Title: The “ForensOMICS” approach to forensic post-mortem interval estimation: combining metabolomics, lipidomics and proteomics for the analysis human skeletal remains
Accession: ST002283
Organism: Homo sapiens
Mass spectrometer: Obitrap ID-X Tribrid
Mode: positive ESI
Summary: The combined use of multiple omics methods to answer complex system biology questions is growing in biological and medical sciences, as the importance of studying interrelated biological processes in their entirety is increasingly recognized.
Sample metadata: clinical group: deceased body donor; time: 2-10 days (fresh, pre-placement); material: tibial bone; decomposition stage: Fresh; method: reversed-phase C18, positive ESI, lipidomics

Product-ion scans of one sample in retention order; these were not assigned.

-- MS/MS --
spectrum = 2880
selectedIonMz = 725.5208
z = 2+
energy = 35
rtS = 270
|mass|relative abundance|
|-----|-----|
|133.086|100|
|173.457|74|
|177.112|41|
|173.466|22|
|221.139|15|
|199.125|13|
|725.517|11|
|452.252|11|
|385.367|10|
|720.247|10|
|283.175|10|
|960.594|10|
|717.510|10|
|341.342|9|
|810.613|8|
|917.018|8|
|494.607|8|
|369.639|8|
|193.235|7|
|248.263|7|
|166.449|7|
|140.047|7|
|223.780|6|
|134.275|6|
|161.577|6|
|157.022|6|
|152.492|6|
|125.456|5|

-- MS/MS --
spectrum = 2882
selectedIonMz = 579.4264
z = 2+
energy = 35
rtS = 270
|mass|relative abundance|
|-----|-----|
|133.086|100|
|173.463|91|
|177.112|49|
|561.451|44|
|173.454|32|
|221.138|29|
|199.125|17|
|723.437|14|
|179.143|13|
|277.217|11|
|117.091|10|
|285.241|10|
|828.515|10|
|591.359|10|
|570.913|9|
|965.721|9|
|562.457|9|
|680.412|9|
|930.495|8|
|313.309|8|
|1077.138|8|
|931.778|8|
|924.040|8|
|679.406|8|
|487.455|7|
|223.155|7|
|243.152|7|
|184.123|7|

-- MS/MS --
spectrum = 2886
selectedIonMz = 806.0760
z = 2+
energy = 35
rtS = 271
|mass|relative abundance|
|-----|-----|
|173.457|100|
|173.466|26|
|184.073|13|
|1566.067|9|
|1536.708|9|
|1350.468|9|
|195.394|9|
|701.502|9|
|629.977|9|
|177.112|8|
|591.363|8|
|251.859|7|
|248.311|7|
|189.088|6|
|207.535|6|
|145.672|6|
|155.267|5|
|160.890|5|

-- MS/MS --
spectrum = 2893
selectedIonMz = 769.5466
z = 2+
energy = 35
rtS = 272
|mass|relative abundance|
|-----|-----|
|173.462|100|
|133.086|87|
|177.112|61|
|221.139|37|
|341.342|24|
|761.538|18|
|173.453|16|
|1213.889|14|
|960.590|12|
|353.217|11|
|283.176|10|
|1169.838|10|
|474.043|10|
|1136.705|10|
|446.175|9|
|1124.828|9|
|332.571|9|
|238.952|9|
|213.300|8|
|279.778|8|
|292.075|8|
|262.780|8|
|184.056|8|
|434.589|8|
|192.798|7|
|202.398|7|
|190.565|7|
|182.761|7|

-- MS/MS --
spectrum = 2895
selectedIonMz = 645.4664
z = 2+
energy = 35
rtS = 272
|mass|relative abundance|
|-----|-----|
|647.486|100|
|173.460|3|
|335.219|2|

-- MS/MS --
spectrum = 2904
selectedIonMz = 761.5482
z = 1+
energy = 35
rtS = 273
|mass|relative abundance|
|-----|-----|
|184.073|100|
|89.059|26|
|433.286|24|
|133.086|23|

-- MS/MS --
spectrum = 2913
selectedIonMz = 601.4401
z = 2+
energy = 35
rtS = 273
|mass|relative abundance|
|-----|-----|
|133.086|100|
|173.458|70|
|177.112|50|
|221.138|22|
|199.125|19|
|134.089|17|
|117.091|16|
|221.640|14|
|173.467|14|
|921.689|13|
|593.427|13|
|357.338|11|
|309.191|11|
|131.070|10|
|383.333|10|
|417.261|10|
|353.217|10|
|965.724|10|
|199.627|9|
|178.116|9|
|578.301|8|
|416.258|8|
|1070.103|8|
|872.518|8|
|314.314|7|
|873.550|7|
|309.315|7|
|603.084|7|

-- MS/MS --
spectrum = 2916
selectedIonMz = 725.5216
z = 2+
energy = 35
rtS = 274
|mass|relative abundance|
|-----|-----|
|133.086|100|
|177.112|57|
|173.459|44|
|221.138|28|
|341.342|19|
|725.524|14|
|385.369|13|
|283.175|11|
|960.594|10|
|717.512|9|
|199.125|9|
|131.070|8|
|916.569|8|
|353.217|8|
|175.097|8|
|1212.884|8|
|943.573|8|
|327.201|7|
|265.165|7|
|243.152|7|
|309.191|7|
|1048.646|7|
|828.510|7|
|872.536|7|
|811.494|7|
|229.652|7|
|1213.885|6|
|1136.702|6|

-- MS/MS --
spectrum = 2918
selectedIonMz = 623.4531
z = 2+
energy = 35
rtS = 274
|mass|relative abundance|
|-----|-----|
|133.086|100|
|561.451|76|
|311.258|59|
|589.482|48|
|571.473|48|
|177.112|43|
|173.456|37|
|335.259|25|
|221.138|21|
|606.480|17|
|261.221|16|
|173.465|16|
|313.310|14|
|178.116|13|
|134.089|13|
|179.143|12|
|1053.763|10|
|221.640|10|
|283.174|10|
|277.216|10|
|921.689|10|
|117.091|9|
|243.211|9|
|243.152|8|
|149.133|8|
|965.717|7|
|740.465|7|
|615.438|7|

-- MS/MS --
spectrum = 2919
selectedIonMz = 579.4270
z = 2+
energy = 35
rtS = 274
|mass|relative abundance|
|-----|-----|
|133.086|100|
|173.458|49|
|177.112|32|
|221.138|29|
|561.451|14|
|450.277|13|
|199.125|13|
|309.190|12|
|117.091|12|
|313.311|10|
|965.714|9|
|265.164|9|
|357.337|9|
|964.717|8|
|562.462|8|
|178.115|7|
|207.638|7|
|804.936|7|
|283.175|7|
|363.806|7|
|397.243|7|
|134.089|7|
|681.082|7|
|155.099|7|
|246.012|6|
|131.070|6|
|258.074|6|
|200.671|6|

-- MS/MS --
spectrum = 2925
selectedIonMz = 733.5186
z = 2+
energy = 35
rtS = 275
|mass|relative abundance|
|-----|-----|
|173.462|100|
|133.086|33|
|221.138|13|
|177.112|12|
|1042.202|7|
|1465.753|7|
|512.387|7|
|175.097|6|
|592.360|5|
|170.117|5|
|174.762|5|
|211.017|5|
|298.544|5|
|273.743|5|
|131.071|5|
|129.221|4|
|128.309|4|
|128.219|3|

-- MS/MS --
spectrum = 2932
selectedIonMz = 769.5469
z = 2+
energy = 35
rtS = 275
|mass|relative abundance|
|-----|-----|
|133.086|100|
|177.112|54|
|173.457|37|
|221.138|29|
|769.547|23|
|147.363|17|
|341.341|17|
|147.353|16|
|761.035|14|
|385.368|10|
|761.536|9|
|147.342|8|
|1212.871|8|
|1124.815|8|
|134.089|8|
|1257.899|8|
|282.190|7|
|175.096|7|
|482.358|7|
|263.461|7|
|545.464|6|
|995.150|6|
|336.498|6|
|305.879|6|
|175.484|6|
|199.626|6|
|247.218|6|
|147.372|5|
